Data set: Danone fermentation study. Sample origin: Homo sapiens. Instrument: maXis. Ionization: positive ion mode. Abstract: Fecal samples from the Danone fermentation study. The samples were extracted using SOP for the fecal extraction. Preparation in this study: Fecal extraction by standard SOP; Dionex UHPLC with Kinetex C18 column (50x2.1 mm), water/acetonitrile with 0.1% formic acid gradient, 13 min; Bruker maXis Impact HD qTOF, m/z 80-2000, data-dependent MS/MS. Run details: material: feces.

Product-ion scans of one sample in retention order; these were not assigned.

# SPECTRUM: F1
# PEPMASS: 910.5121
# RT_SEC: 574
Ion m/z   RA
-------------------
87.077    497
99.118    531
101.133   351
108.127   281
115.120   647
116.122   142
117.135   999
137.159   200
157.183   506
159.198   258
166.194   217
175.201   993
176.203   163
204.233   227
231.247   136
233.263   993
234.268   133
262.292   220
262.796   195
291.327   535
320.358   221
349.389   198
378.431   124
475.475   159
541.607   143
599.670   186
657.721   171
893.966   200

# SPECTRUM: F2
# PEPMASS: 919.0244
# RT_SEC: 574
Ion m/z   RA
-------------------
87.077    423
99.117    473
101.133   329
115.119   370
117.135   802
157.182   343
175.199   682
186.194   340
215.227   420
233.267   417
244.260   592
273.290   721
302.323   293
331.354   306
360.383   255
389.405   364
447.463   548
505.526   551
563.590   507
621.656   686
622.654   255
679.719   718
737.782   670
795.847   583
853.913   453
911.972   294
916.971   999
917.472   836

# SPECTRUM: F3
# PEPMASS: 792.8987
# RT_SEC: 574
Ion m/z   RA
-------------------
87.083    36
99.116    38
115.121   54
117.139   66
145.138   43
166.161   72
166.189   56
173.157   27
188.177   29
227.230   32
244.258   32
262.936   29
349.397   37
379.902   31
390.952   34
497.602   30
563.596   29
710.743   42
730.747   32
747.761   76
769.323   43
788.864   72
789.333   43
789.509   33
789.576   30
789.867   91
790.868   45
792.897   999

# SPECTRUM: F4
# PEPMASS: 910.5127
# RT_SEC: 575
Ion m/z   RA
-------------------
87.077    471
99.118    364
101.133   470
108.127   203
115.117   246
117.136   999
137.159   277
157.183   549
159.200   115
166.191   246
175.200   997
204.232   238
215.245   127
224.253   138
233.263   926
233.767   178
262.297   686
291.328   530
309.344   150
320.360   153
320.866   121
349.393   258
425.480   116
541.602   157
657.717   122
715.803   112
906.962   111
907.973   130

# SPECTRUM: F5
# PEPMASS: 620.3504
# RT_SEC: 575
Ion m/z   RA
-------------------
99.117    340
117.136   855
157.162   270
175.200   625
186.195   413
215.230   471
233.263   496
244.261   435
247.924   918
248.259   275
267.278   425
273.288   654
273.794   240
325.346   282
351.355   313
380.390   595
380.893   311
389.391   379
409.427   435
429.445   321
438.458   494
447.464   999
467.486   353
467.991   269
496.521   321
503.510   250
505.526   622
563.588   387

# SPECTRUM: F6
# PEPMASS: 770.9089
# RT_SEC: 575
Ion m/z   RA
-------------------
87.077    996
99.117    319
101.133   407
117.135   954
137.159   381
175.199   810
186.195   280
195.879   293
203.208   211
229.223   182
233.264   449
234.267   378
273.301   270
389.396   179
400.920   176
447.459   195
485.481   205
503.512   179
505.531   172
572.748   234
590.773   999
591.782   277
599.695   208
621.658   225
677.692   172
752.891   693
753.903   462
768.902   172

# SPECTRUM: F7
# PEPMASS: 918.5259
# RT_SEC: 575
Ion m/z   RA
-------------------
87.076    252
99.118    298
101.134   544
115.120   310
117.135   999
157.182   369
175.199   664
186.195   610
215.228   315
233.264   388
244.258   693
273.290   535
302.323   496
331.354   452
360.388   278
389.400   412
447.467   448
505.526   446
563.591   582
621.655   556
622.660   334
679.718   683
680.727   311
737.784   816
795.852   541
853.907   480
911.979   296
916.970   709

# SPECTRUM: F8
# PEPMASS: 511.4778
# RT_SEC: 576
Ion m/z   RA
-------------------
142.992   999
143.992   35
144.991   44
161.008   89
283.281   37
508.692   33
508.763   73
511.480   151

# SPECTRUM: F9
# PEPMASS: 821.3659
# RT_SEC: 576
Ion m/z   RA
-------------------
99.118    114
115.117   52
117.131   66
157.180   108
175.199   78
233.259   155
235.253   61
295.295   60
337.236   120
338.240   75
728.423   68
764.481   123
764.825   220
765.145   154
769.822   58
797.848   110
798.360   113
798.854   68
799.369   54
817.870   63
817.906   72
817.943   79
818.389   272
818.881   275
818.958   62
819.400   234
819.520   58
821.366   999

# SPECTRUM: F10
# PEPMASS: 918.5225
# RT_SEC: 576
Ion m/z   RA
-------------------
87.077    424
99.118    768
101.134   552
117.136   999
157.182   283
159.199   402
175.200   768
186.194   511
215.229   392
233.263   391
244.257   588
273.292   917
302.323   679
331.355   539
389.401   519
447.462   640
505.524   622
563.594   695
564.594   344
621.655   984
622.659   288
679.722   706
680.722   344
737.783   708
738.782   331
795.850   554
853.909   583
916.973   867

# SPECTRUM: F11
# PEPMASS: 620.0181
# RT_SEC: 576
Ion m/z   RA
-------------------
81.062    801
87.076    342
99.117    451
101.132   441
117.135   955
157.164   498
175.199   490
215.229   996
233.264   428
244.258   641
247.924   999
267.280   529
273.289   501
302.326   584
302.829   374
305.989   350
380.391   475
389.400   617
409.424   602
409.918   379
437.451   350
438.453   846
447.462   711
467.487   467
467.986   438
505.523   664
554.582   353
563.590   532

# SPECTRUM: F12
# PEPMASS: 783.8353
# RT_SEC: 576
Ion m/z   RA
-------------------
81.064    78
87.078    84
101.132   60
115.119   48
117.134   77
175.201   76
200.197   37
215.229   45
258.262   37
287.293   38
302.321   40
305.991   70
325.344   42
389.423   41
402.762   45
445.399   71
467.964   44
679.725   42
779.574   38
779.796   39
780.180   44
780.862   44
780.919   74
781.484   57
781.831   175
781.909   37
782.170   133
783.836   999

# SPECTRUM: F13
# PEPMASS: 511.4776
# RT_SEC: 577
Ion m/z   RA
-------------------
142.993   999
161.011   42
508.743   33
511.476   141

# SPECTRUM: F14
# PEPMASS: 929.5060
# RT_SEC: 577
Ion m/z   RA
-------------------
87.077    521
99.117    171
117.134   525
157.179   179
175.199   305
302.326   202
313.312   231
331.348   179
389.400   678
447.462   564
448.464   231
503.503   171
505.534   342
563.590   999
621.656   659
622.664   247
679.723   552
680.725   389
737.782   766
738.787   401
795.846   621
796.854   244
844.885   164
853.915   414
854.910   197
911.978   344
927.036   376
927.557   331

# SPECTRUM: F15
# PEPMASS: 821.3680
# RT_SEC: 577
Ion m/z   RA
-------------------
87.076    56
101.135   63
108.127   103
115.118   68
117.136   144
142.993   80
157.184   104
175.201   88
206.215   119
233.264   117
268.971   59
337.232   200
426.471   56
651.769   78
662.716   62
764.479   191
764.813   129
765.161   98
797.861   146
798.350   110
798.848   73
817.893   118
818.389   333
818.882   392
819.015   63
819.386   197
819.833   81
821.366   999

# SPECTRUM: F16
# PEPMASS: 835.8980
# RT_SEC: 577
Ion m/z   RA
-------------------
81.063    149
108.127   143
117.138   226
157.182   159
175.204   112
267.277   144
325.338   175
344.697   143
383.409   129
409.422   117
438.456   225
496.520   226
497.021   161
505.520   120
525.552   161
554.590   120
563.592   137
583.609   153
612.652   120
670.720   176
783.480   176
783.824   190
784.181   206
784.504   144
795.863   196
833.424   175
833.926   235
835.898   999

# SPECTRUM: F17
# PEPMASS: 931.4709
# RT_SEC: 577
Ion m/z   RA
-------------------
87.079    112
99.118    99
115.120   45
117.137   55
175.201   78
389.399   45
447.466   94
505.531   120
563.593   125
564.601   59
621.653   138
622.660   57
679.717   92
680.714   49
737.781   117
738.784   72
795.844   135
853.911   62
854.912   66
907.957   70
908.463   55
911.969   53
927.542   45
928.030   54
928.500   264
929.000   272
929.520   999
931.476   900

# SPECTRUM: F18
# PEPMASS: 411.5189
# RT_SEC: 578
Ion m/z   RA
-------------------
93.106    431
107.092   685
109.108   411
113.045   509
121.147   646
133.149   999
135.172   431
137.184   529
145.094   411
149.192   509
159.176   685
163.171   470
163.206   490
165.127   509
175.177   470
177.225   568
187.223   411
189.198   823
190.204   450
217.272   450
221.196   450
227.207   470
229.248   411
275.807   450
295.349   725
369.097   411
390.110   529
396.162   568

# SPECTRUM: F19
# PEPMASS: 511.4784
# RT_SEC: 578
Ion m/z   RA
-------------------
142.992   999
144.989   33
146.176   39
161.009   56
508.779   37
511.475   228

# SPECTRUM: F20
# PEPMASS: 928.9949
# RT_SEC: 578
Ion m/z   RA
-------------------
81.060    210
87.078    739
99.119    287
117.136   587
255.256   240
313.319   345
389.405   230
447.464   359
505.526   421
563.596   738
564.595   256
621.655   610
679.722   671
680.717   198
737.781   483
795.854   419
796.846   231
853.915   523
854.921   231
907.961   386
908.465   650
908.973   384
911.973   282
912.983   231
925.981   235
926.016   248
927.049   459
928.994   999

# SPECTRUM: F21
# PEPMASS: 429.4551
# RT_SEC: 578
Ion m/z   RA
-------------------
83.101    28
136.122   15
137.123   39
137.161   22
149.124   17
163.142   64
164.116   15
164.149   20
165.122   427
166.123   37
175.143   31
176.117   14
177.121   25
187.128   23
187.152   16
189.163   27
191.145   80
192.149   22
205.161   53
219.175   42
220.205   15
233.198   16
247.219   31
303.291   29
373.387   16
427.342   20
427.384   217
429.456   999

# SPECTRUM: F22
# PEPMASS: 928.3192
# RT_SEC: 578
Ion m/z   RA
-------------------
81.045    254
87.061    978
117.114   288
175.163   166
233.217   210
331.273   176
337.169   267
371.308   225
389.322   231
505.428   317
506.444   226
563.482   304
564.492   195
621.538   592
679.592   205
737.637   579
738.656   205
795.696   547
796.714   195
853.760   309
907.774   260
908.293   363
909.286   184
909.798   176
912.818   239
925.846   216
926.348   308
928.319   999

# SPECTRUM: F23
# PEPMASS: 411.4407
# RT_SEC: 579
Ion m/z   RA
-------------------
79.067    49
81.082    62
83.100    138
95.100    38
97.086    51
107.106   64
122.093   56
123.137   40
127.097   54
143.111   44
160.132   69
175.131   40
177.158   54
186.231   71
187.180   40
191.218   40
199.186   42
200.143   64
201.172   69
257.097   51
257.271   51
267.229   42
269.168   38
275.323   54
286.285   45
395.437   44
409.334   44
411.443   999

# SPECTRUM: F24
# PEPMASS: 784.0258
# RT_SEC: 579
Ion m/z   RA
-------------------
87.060    75
99.102    49
117.113   30
175.162   59
229.190   30
233.218   48
389.323   32
409.302   35
409.850   34
438.871   39
496.423   38
505.430   61
554.475   49
563.478   37
623.540   30
737.635   71
738.652   30
779.651   31
780.658   42
780.721   49
781.353   117
781.699   116
782.036   87
782.371   125
784.022   999

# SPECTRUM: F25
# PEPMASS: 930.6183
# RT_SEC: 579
Ion m/z   RA
-------------------
87.042    84
115.073   27
117.091   46
157.119   30
175.131   40
203.127   32
389.246   32
399.237   23
447.295   46
505.337   38
563.376   53
621.427   48
622.425   30
679.458   42
737.503   74
738.511   24
796.547   30
853.601   35
854.591   25
907.615   110
908.112   68
908.621   58
911.639   22
926.684   34
927.686   21
928.147   189
928.647   241
930.620   999

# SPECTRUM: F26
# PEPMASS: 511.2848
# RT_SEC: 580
Ion m/z   RA
-------------------
133.086   32
142.939   999
144.934   60
160.949   132
253.238   35
253.263   76
254.250   215
255.248   111
271.277   119
281.298   68
282.279   483
283.287   48
299.305   35
310.316   35
508.577   50
509.505   491
509.573   56
511.290   125

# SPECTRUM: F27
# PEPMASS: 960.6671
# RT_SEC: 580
Ion m/z   RA
-------------------
81.032    30
115.076   21
117.093   30
175.131   39
185.113   21
186.126   18
447.297   33
477.358   20
505.339   48
563.373   39
621.423   24
679.463   29
737.507   39
792.595   38
793.602   19
794.609   19
795.558   45
796.545   21
853.592   33
854.588   29
956.681   20
957.186   45
957.329   24
957.687   68
957.980   23
958.191   135
958.690   157
960.666   999

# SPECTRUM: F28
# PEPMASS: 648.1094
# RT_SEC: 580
Ion m/z   RA
-------------------
99.080    38
115.074   39
117.094   35
175.130   38
186.126   51
215.146   43
236.949   54
254.959   47
267.172   46
302.211   42
305.880   36
337.052   36
337.105   973
338.110   131
339.108   30
361.212   30
371.236   35
645.503   35
646.114   36
646.455   76
648.109   999

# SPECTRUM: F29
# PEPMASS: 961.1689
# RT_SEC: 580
Ion m/z   RA
-------------------
117.091   28
157.126   28
186.125   15
313.201   21
337.103   18
447.301   24
505.333   33
561.352   18
563.378   32
621.422   20
677.434   15
679.473   21
737.515   21
792.607   45
795.543   37
853.594   15
911.640   34
949.669   18
957.131   15
957.185   54
957.679   42
957.992   30
958.187   166
958.319   23
958.694   143
959.187   81
959.660   280
961.168   999

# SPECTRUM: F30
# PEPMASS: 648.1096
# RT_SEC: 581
Ion m/z   RA
-------------------
81.031    37
117.091   63
157.123   47
175.135   31
186.125   71
215.145   55
233.172   34
236.949   28
244.168   31
247.830   39
254.960   36
286.862   30
302.207   36
305.871   49
306.208   23
337.106   721
338.106   98
380.245   25
389.252   44
409.268   28
447.295   34
467.817   25
505.334   30
563.375   39
608.423   25
621.419   30
646.444   65
648.109   999
